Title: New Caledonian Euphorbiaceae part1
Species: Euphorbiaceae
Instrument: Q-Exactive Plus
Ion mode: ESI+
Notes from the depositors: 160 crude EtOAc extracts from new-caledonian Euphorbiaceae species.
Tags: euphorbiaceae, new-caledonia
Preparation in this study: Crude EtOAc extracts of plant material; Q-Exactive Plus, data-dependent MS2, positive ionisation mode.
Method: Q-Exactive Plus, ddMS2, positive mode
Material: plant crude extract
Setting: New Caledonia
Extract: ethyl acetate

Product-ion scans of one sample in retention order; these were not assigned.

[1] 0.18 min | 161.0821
54.0345 : 153
68.0500 : 318
79.0296 : 165
93.0451 : 512
95.0605 : 185
96.0448 : 289
119.0605 : 213
120.0558 : 800
121.0635 : 229
161.0821 : 999

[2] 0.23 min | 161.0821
68.0500 : 340
92.0497 : 141
93.0451 : 609
95.0607 : 189
96.0448 : 220
119.0604 : 185
120.0558 : 804
121.0639 : 254
134.0712 : 171
161.0822 : 999

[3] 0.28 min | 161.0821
68.0500 : 380
79.0295 : 91
93.0451 : 688
95.0608 : 216
96.0448 : 126
119.0607 : 108
120.0558 : 741
121.0636 : 291
134.0713 : 246
161.0824 : 999

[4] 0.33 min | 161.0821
68.0499 : 223
79.0294 : 82
93.0451 : 547
95.0609 : 162
96.0448 : 193
119.0605 : 156
120.0559 : 677
121.0640 : 238
134.0712 : 166
161.0822 : 999

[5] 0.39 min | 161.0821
54.0345 : 100
68.0500 : 415
69.0452 : 91
93.0451 : 739
95.0608 : 109
96.0448 : 234
120.0558 : 936
121.0636 : 259
134.0713 : 123
161.0822 : 999

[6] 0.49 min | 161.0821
65.0418 : 198
68.0500 : 385
93.0452 : 660
95.0606 : 264
96.0446 : 231
119.0607 : 170
120.0557 : 835
121.0635 : 279
134.0713 : 215
161.0821 : 999

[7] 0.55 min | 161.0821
68.0501 : 302
79.0296 : 84
93.0451 : 511
95.0609 : 164
96.0448 : 240
119.0609 : 222
120.0558 : 717
121.0636 : 257
134.0712 : 233
161.0821 : 999

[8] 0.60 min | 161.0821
68.0501 : 289
93.0451 : 730
95.0607 : 254
96.0448 : 223
111.0552 : 146
119.0607 : 99
120.0557 : 937
121.0640 : 307
134.0715 : 246
161.0818 : 999

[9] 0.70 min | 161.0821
68.0500 : 415
79.0296 : 114
93.0451 : 665
95.0606 : 114
96.0449 : 310
119.0606 : 206
120.0557 : 768
121.0637 : 225
134.0715 : 252
161.0824 : 999

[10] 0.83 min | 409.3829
81.0704 : 611
95.0859 : 999
107.0857 : 295
109.1014 : 696
121.1015 : 337
123.1169 : 393
135.1170 : 288
137.1325 : 547
149.1323 : 317
163.1477 : 238

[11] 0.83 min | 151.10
61.0113 : 999
69.9346 : 167
72.9377 : 220
102.9303 : 118
109.0152 : 140
120.9406 : 427
128.9711 : 224
135.9276 : 242
138.9510 : 120
146.9816 : 241

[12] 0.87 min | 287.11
61.0113 : 37
79.0218 : 76
170.9566 : 23
191.8800 : 33
208.8829 : 183
226.8932 : 198
236.8770 : 29
254.8872 : 24
264.8745 : 24
287.1098 : 999

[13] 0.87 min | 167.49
61.0113 : 207
62.9906 : 174
78.0139 : 314
79.0217 : 599
90.9481 : 156
116.9094 : 193
134.9198 : 999
150.9510 : 202
152.9303 : 291
157.0109 : 216

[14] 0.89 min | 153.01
61.0113 : 221
63.0071 : 210
72.9377 : 151
79.0218 : 514
101.0137 : 381
109.0110 : 637
111.9685 : 155
122.9422 : 151
123.0083 : 999
148.9768 : 148

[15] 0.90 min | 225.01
55.9351 : 117
61.0113 : 218
62.0191 : 999
71.9299 : 187
72.9377 : 91
90.9480 : 124
137.0116 : 241
146.9959 : 103
150.9509 : 91
165.0065 : 746

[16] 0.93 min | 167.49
61.0113 : 211
78.0139 : 277
79.0217 : 524
90.9481 : 157
116.9093 : 175
126.1026 : 783
134.9197 : 999
150.9509 : 164
152.9302 : 288
157.0108 : 318

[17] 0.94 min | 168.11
61.0113 : 110
78.0139 : 111
79.0217 : 236
90.9480 : 79
116.9093 : 90
126.1026 : 999
134.9197 : 528
150.9510 : 93
152.9302 : 158
168.1130 : 310

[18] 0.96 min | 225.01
55.9351 : 113
61.0114 : 201
62.0191 : 999
71.9299 : 156
90.9481 : 126
137.0116 : 292
146.9958 : 126
155.0220 : 111
165.0066 : 934
183.0171 : 132

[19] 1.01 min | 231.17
55.0549 : 58
85.9801 : 193
114.0915 : 999
131.1179 : 200
213.1596 : 120
214.1437 : 55

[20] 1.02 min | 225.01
55.9351 : 109
61.0113 : 180
62.0191 : 999
71.9299 : 163
90.9481 : 126
137.0116 : 292
146.9960 : 148
165.0066 : 990
166.0076 : 111
183.0170 : 154

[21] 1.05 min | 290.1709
102.0916 : 100
120.1019 : 153
128.0817 : 69
171.0766 : 46
200.1027 : 71
212.1393 : 211
230.1499 : 310
254.1497 : 112
272.1601 : 245
290.1708 : 999

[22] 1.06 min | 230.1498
58.0658 : 121
100.0767 : 59
100.0872 : 264
114.0916 : 158
128.0818 : 142
144.1132 : 80
184.1443 : 999
212.1398 : 82
212.1751 : 101
230.1500 : 81

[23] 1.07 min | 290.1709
102.0915 : 126
120.1020 : 169
128.0817 : 84
146.0811 : 66
200.1029 : 90
212.1391 : 256
230.1497 : 328
254.1496 : 140
272.1601 : 249
290.1707 : 999

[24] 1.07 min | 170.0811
72.0449 : 52
79.0547 : 115
81.0703 : 999
89.0713 : 79
109.0287 : 46
109.0650 : 172
111.0442 : 66
112.0759 : 65
125.0598 : 68
152.0704 : 82

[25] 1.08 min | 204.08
61.0113 : 42
83.0482 : 72
84.0812 : 138
84.9601 : 90
97.0638 : 106
125.0948 : 130
126.1028 : 69
150.9509 : 39
162.0330 : 49
204.0800 : 999

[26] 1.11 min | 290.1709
102.0915 : 111
120.1020 : 146
123.0440 : 135
128.0817 : 108
139.0389 : 189
212.1390 : 228
230.1497 : 347
254.1507 : 168
272.1599 : 279
290.1708 : 999

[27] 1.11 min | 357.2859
96.0810 : 140
114.0915 : 999
131.1178 : 303
209.1645 : 242
227.1751 : 995
244.2018 : 623
322.2473 : 105
339.2754 : 139
340.2589 : 324
357.2858 : 508

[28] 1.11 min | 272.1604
110.0715 : 57
128.0818 : 342
170.0923 : 999
188.1028 : 488
212.1390 : 76
272.1602 : 368

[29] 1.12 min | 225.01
61.0113 : 147
62.0191 : 999
71.9299 : 156
90.9480 : 118
137.0117 : 314
146.9958 : 136
155.0221 : 115
165.0066 : 989
166.0074 : 99
183.0172 : 104

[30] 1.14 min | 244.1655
62.0606 : 154
102.0917 : 917
123.1168 : 262
140.0820 : 146
154.0972 : 135
166.9950 : 154
185.0058 : 149
186.1237 : 387
226.1546 : 174
244.1654 : 999

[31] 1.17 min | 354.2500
96.0813 : 69
114.0915 : 456
128.0818 : 36
131.1178 : 37
227.1752 : 533
354.2498 : 999

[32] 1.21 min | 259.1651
69.0704 : 43
96.0811 : 105
111.0441 : 42
114.0915 : 999
156.0766 : 103
174.0870 : 48
206.1173 : 60
224.1279 : 47

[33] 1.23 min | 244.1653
69.0704 : 278
85.0652 : 99
100.0508 : 268
114.0915 : 358
140.0817 : 999
142.0974 : 235
158.0923 : 209
176.1028 : 223
226.1547 : 269
244.1653 : 434

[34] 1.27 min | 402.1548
70.0657 : 999
139.0389 : 115
163.0387 : 40
177.0546 : 516
181.0493 : 64
345.0970 : 83

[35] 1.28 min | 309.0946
75.0590 : 59
136.9742 : 106
147.0434 : 105
153.0181 : 84
154.9843 : 112
169.2205 : 66
182.9745 : 61
203.0524 : 999
291.1367 : 65
309.0935 : 122

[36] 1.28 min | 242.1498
69.0705 : 425
84.9601 : 97
112.0872 : 905
114.0915 : 248
128.0820 : 136
156.0768 : 514
174.0874 : 999
184.1081 : 120
224.1392 : 83
242.1500 : 449

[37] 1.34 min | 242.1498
69.0704 : 614
84.9601 : 211
112.0871 : 173
140.0816 : 999
156.0764 : 248
174.0871 : 805
184.1078 : 495
206.1285 : 459
224.1391 : 578
242.1495 : 338

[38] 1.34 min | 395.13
185.0417 : 81
232.0703 : 999
233.0778 : 320
361.3989 : 46
364.1152 : 48
395.1313 : 322

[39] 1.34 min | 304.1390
69.0704 : 231
71.0860 : 118
85.0288 : 743
97.0287 : 490
109.0287 : 152
114.0914 : 194
127.0390 : 159
142.0861 : 999
184.0966 : 939
208.0965 : 179

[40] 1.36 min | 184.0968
60.0450 : 187
69.0704 : 999
71.0860 : 40
86.0240 : 188
97.0650 : 66
138.0912 : 69
156.1017 : 50
184.0966 : 241

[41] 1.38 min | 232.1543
55.0550 : 49
79.0217 : 48
101.0601 : 49
114.0916 : 999
115.0949 : 48
132.1019 : 178
214.1438 : 257

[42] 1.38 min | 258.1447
60.0563 : 158
69.0705 : 560
112.0507 : 661
128.1183 : 105
130.0498 : 96
140.0818 : 77
172.0715 : 999
190.0822 : 99
240.1344 : 58
258.1445 : 75

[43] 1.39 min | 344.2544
89.0602 : 57
96.0812 : 59
114.0916 : 999
131.1179 : 182
227.1754 : 360
228.1595 : 125
244.2018 : 140
326.2437 : 159
327.2263 : 115

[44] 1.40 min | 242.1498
69.0705 : 336
112.0871 : 591
128.0818 : 82
156.0767 : 426
174.0872 : 999
242.1499 : 194

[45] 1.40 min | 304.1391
69.0340 : 135
69.0704 : 263
85.0288 : 692
97.0288 : 482
109.0287 : 120
114.0916 : 154
127.0392 : 167
142.0863 : 999
184.0968 : 933
208.0971 : 167

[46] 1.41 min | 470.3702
114.0915 : 999
209.1646 : 437
226.1912 : 217
227.1752 : 831
244.2017 : 483
322.2485 : 353
340.2589 : 450
357.2858 : 506
453.3434 : 254
470.3700 : 460

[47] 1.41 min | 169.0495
61.0113 : 61
79.0218 : 49
81.0339 : 53
109.0286 : 285
126.0312 : 189
134.9196 : 116
141.0545 : 999
151.0388 : 150
155.0338 : 81
169.0494 : 743

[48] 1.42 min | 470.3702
114.0915 : 999
209.1647 : 380
227.1751 : 817
244.2016 : 353
322.2484 : 257
340.2580 : 337
357.2855 : 363
358.2881 : 195
453.3465 : 209
470.3698 : 330

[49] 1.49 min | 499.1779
220.9627 : 17
305.2496 : 17
317.7203 : 17
324.9939 : 21
347.0959 : 97
367.1366 : 137
384.4744 : 18
407.1726 : 18
499.1797 : 999

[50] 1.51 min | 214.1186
69.0704 : 474
86.0353 : 999
146.0558 : 135
154.0973 : 71
167.0701 : 72

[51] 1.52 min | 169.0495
65.0392 : 61
81.0339 : 61
93.0338 : 130
109.0286 : 280
111.0442 : 238
125.0597 : 102
126.0311 : 185
134.9198 : 116
141.0545 : 999
169.0493 : 375

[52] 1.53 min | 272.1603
63.9979 : 212
84.0811 : 174
86.0352 : 352
146.0807 : 161
156.0765 : 183
170.0922 : 513
194.1286 : 486
212.1393 : 715
254.1495 : 396
272.1599 : 999

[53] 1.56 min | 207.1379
95.0858 : 999
107.0857 : 212
119.0856 : 270
121.1012 : 188
123.0805 : 748
147.1167 : 173
149.0959 : 708
161.1322 : 259
189.1272 : 270
207.1377 : 339

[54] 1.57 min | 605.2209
185.0421 : 55
275.0889 : 30
397.1256 : 33
411.1411 : 120
427.1357 : 297
428.1428 : 101
442.1585 : 231
443.1674 : 697
444.1724 : 42
605.2195 : 999

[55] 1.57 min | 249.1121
129.0700 : 210
131.0856 : 335
157.0648 : 162
159.0804 : 688
161.0961 : 227
187.0753 : 505
189.0910 : 280
204.0781 : 340
231.1015 : 212
249.1121 : 999

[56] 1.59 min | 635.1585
63.9176 : 113
331.1004 : 49
337.0887 : 32
483.1476 : 145
489.1005 : 628
490.1059 : 74
635.1581 : 999

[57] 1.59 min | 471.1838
113.0212 : 141
185.0419 : 129
201.0373 : 64
203.0527 : 94
234.0861 : 919
235.0925 : 107
259.0789 : 215
277.1051 : 129
441.1734 : 159
471.1831 : 999

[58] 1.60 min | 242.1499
69.0705 : 376
86.0353 : 83
114.0665 : 857
116.0457 : 999
156.0768 : 922
174.0873 : 417

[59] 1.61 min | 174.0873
86.0353 : 106
86.0605 : 41
114.0664 : 866
116.0456 : 999
156.0767 : 300

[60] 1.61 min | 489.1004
84.8889 : 18
153.0188 : 22
174.9994 : 29
185.0424 : 39
327.0482 : 32
335.0946 : 186
337.0925 : 33
345.0453 : 34
489.1003 : 999

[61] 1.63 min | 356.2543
85.0652 : 107
96.0813 : 61
100.0508 : 67
113.0599 : 104
114.0915 : 999
131.1179 : 99
208.1330 : 203
227.1752 : 146
244.2011 : 59
288.1190 : 54

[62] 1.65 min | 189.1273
105.0701 : 110
119.0856 : 254
133.1012 : 110
147.0804 : 164
147.1167 : 216
156.0932 : 98
161.1324 : 267
171.1167 : 184
174.1038 : 239
189.1273 : 999

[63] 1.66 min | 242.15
63.9598 : 84
69.0705 : 470
84.9598 : 45
86.0352 : 72
114.0664 : 801
116.0456 : 999
156.0767 : 886
174.0872 : 635
242.1501 : 65

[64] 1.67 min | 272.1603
69.0705 : 298
102.0553 : 121
112.0508 : 942
140.0817 : 69
144.0765 : 73
172.0715 : 999
180.1131 : 98
186.0872 : 100
198.1237 : 120
240.1338 : 104

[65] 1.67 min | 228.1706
69.0704 : 80
72.0812 : 41
142.0974 : 999
160.1079 : 153
210.1599 : 272
228.1706 : 211

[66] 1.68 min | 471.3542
114.0915 : 999
209.1647 : 427
227.1750 : 563
228.1592 : 843
245.1857 : 546
322.2487 : 344
341.2426 : 438
358.2697 : 580
453.3431 : 334
471.3540 : 486

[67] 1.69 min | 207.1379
91.0547 : 300
95.0859 : 896
107.0857 : 336
119.0492 : 678
123.0805 : 702
147.0439 : 563
149.0959 : 999
175.0389 : 544
189.1274 : 340
207.1379 : 478

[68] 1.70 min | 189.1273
105.0702 : 49
119.0855 : 82
131.0855 : 999
132.0888 : 62
145.1011 : 49
147.0802 : 63
147.1167 : 371
171.1165 : 82
189.1272 : 280

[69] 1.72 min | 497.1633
153.0181 : 40
218.0952 : 50
242.0927 : 70
243.0760 : 41
260.1028 : 537
261.1064 : 104
262.1177 : 39
272.1031 : 33
425.1716 : 41
497.1625 : 999

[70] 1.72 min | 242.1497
69.0704 : 362
100.0508 : 86
112.0873 : 89
114.0663 : 140
116.0457 : 163
156.0765 : 146
174.0872 : 999
175.0917 : 41
242.1498 : 233

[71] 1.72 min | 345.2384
96.0811 : 67
114.0915 : 999
132.1019 : 167
137.0598 : 40
227.1748 : 87
228.1593 : 611
245.1859 : 156
327.2275 : 218

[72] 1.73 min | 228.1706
69.0704 : 257
142.0974 : 161
143.1012 : 41
160.1078 : 999
228.1705 : 655

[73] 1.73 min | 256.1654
69.0704 : 180
110.0714 : 46
128.0818 : 108
170.0922 : 999
171.0961 : 43
188.1028 : 389
196.1443 : 41
238.1547 : 55
256.1652 : 235

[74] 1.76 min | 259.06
149.0232 : 999
150.0269 : 46
185.0595 : 53
213.0544 : 148
231.0649 : 880
232.0684 : 69
241.0493 : 79
259.0596 : 107

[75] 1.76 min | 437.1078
73.0290 : 529
123.0441 : 729
149.0232 : 494
153.0181 : 999
195.0285 : 561
231.0648 : 466
249.0385 : 379
259.0603 : 673
330.9891 : 254
358.9845 : 250

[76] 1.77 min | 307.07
123.0442 : 561
124.0475 : 445
149.0233 : 673
150.0266 : 695
153.0181 : 764
154.0214 : 642
231.0650 : 236
232.0684 : 999
233.0704 : 196
260.0632 : 361

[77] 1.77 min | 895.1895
63.9007 : 64
327.0484 : 160
459.0907 : 999
460.0945 : 136
595.0711 : 103

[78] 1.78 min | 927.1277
330.9895 : 192
340.9740 : 227
358.9846 : 747
376.9956 : 295
492.9845 : 308
510.9959 : 999
511.9986 : 263
599.0278 : 142
609.0106 : 140
627.0222 : 375

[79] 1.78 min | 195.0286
111.0443 : 126
118.9249 : 37
121.0285 : 34
128.0819 : 48
139.0389 : 161
149.0232 : 178
153.0181 : 71
154.0260 : 24
167.0338 : 389
195.0288 : 999

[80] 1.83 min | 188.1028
86.0605 : 47
110.0715 : 150
111.0795 : 50
128.0818 : 153
170.0923 : 999
188.1028 : 235

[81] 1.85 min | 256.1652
69.0704 : 189
110.0715 : 59
128.0817 : 156
170.0921 : 999
188.1027 : 599
256.1650 : 157

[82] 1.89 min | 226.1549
69.0705 : 139
100.0508 : 999
140.0817 : 164
158.0923 : 232

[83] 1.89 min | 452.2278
114.0915 : 118
137.0597 : 70
147.0440 : 118
151.0753 : 65
167.0701 : 107
179.0702 : 73
193.0858 : 999
194.0893 : 67
209.1648 : 100
211.0963 : 874

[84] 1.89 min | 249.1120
129.0699 : 208
131.0855 : 336
159.0804 : 733
161.0959 : 245
171.0802 : 170
187.0753 : 555
189.0909 : 293
204.0780 : 336
231.1014 : 232
249.1119 : 999

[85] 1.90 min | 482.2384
105.0701 : 54
133.0647 : 68
151.0752 : 66
165.0910 : 71
167.0701 : 128
177.0544 : 73
193.0858 : 999
194.0893 : 72
211.0963 : 780
212.0997 : 55

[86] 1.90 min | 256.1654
69.0705 : 182
110.0715 : 59
128.0819 : 152
170.0923 : 999
171.0956 : 44
188.1029 : 589
256.1654 : 174

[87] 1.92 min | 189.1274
119.0857 : 169
131.0856 : 584
145.1011 : 192
147.1168 : 463
156.0933 : 313
159.1167 : 125
170.0924 : 265
171.1168 : 737
174.1036 : 132
189.1274 : 999

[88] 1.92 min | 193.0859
79.0548 : 171
105.0701 : 911
118.0416 : 241
133.0648 : 999
135.0804 : 187
137.0596 : 211
150.0675 : 613
161.0595 : 177
165.0909 : 639
193.0858 : 671

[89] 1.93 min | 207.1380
81.0704 : 106
85.0288 : 999
109.1014 : 192
121.1012 : 129
123.1169 : 778
125.0598 : 105
147.1168 : 143
149.0959 : 253
189.1273 : 138
207.1378 : 298

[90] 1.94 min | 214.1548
58.0658 : 118
60.0563 : 65
69.0704 : 453
100.0872 : 966
128.0818 : 191
128.1182 : 59
146.0922 : 186
168.1493 : 999
169.1531 : 63
214.1548 : 95

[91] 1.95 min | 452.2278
119.0491 : 56
137.0596 : 84
147.0439 : 116
151.0751 : 57
167.0700 : 99
179.0700 : 87
193.0857 : 999
194.0888 : 57
211.0962 : 956
212.0999 : 61

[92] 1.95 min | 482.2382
105.0701 : 54
133.0648 : 55
151.0753 : 53
165.0908 : 62
167.0701 : 116
177.0547 : 88
193.0859 : 999
194.0892 : 68
211.0964 : 835
212.1001 : 51

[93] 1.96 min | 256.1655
69.0705 : 201
110.0715 : 48
128.0818 : 148
170.0923 : 999
188.1028 : 579
256.1654 : 179

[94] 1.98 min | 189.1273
105.0701 : 116
119.0856 : 238
133.1012 : 107
147.0803 : 180
147.1168 : 188
156.0934 : 90
161.1324 : 267
171.1167 : 192
174.1038 : 264
189.1273 : 999

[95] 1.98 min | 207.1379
95.0858 : 517
107.0857 : 180
119.0856 : 210
121.1011 : 157
123.0805 : 572
149.0959 : 999
161.1323 : 234
165.1275 : 150
189.1272 : 387
207.1377 : 543

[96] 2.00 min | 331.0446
271.0233 : 147
299.0183 : 999
300.0226 : 99
316.0211 : 511
331.0444 : 553

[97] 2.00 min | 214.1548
58.0658 : 113
63.9225 : 92
69.0704 : 519
100.0872 : 955
102.0552 : 118
128.0817 : 184
146.0922 : 187
168.1493 : 999
169.1531 : 66
214.1546 : 120

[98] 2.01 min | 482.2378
105.0701 : 50
133.0647 : 52
151.0752 : 62
165.0912 : 57
167.0703 : 110
177.0544 : 73
193.0858 : 999
194.0893 : 56
211.0963 : 752
260.1031 : 46

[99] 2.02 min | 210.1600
69.0704 : 195
142.0974 : 999
210.1600 : 107

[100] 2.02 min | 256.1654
69.0704 : 197
110.0717 : 44
128.0819 : 130
170.0923 : 999
188.1029 : 535
256.1653 : 186
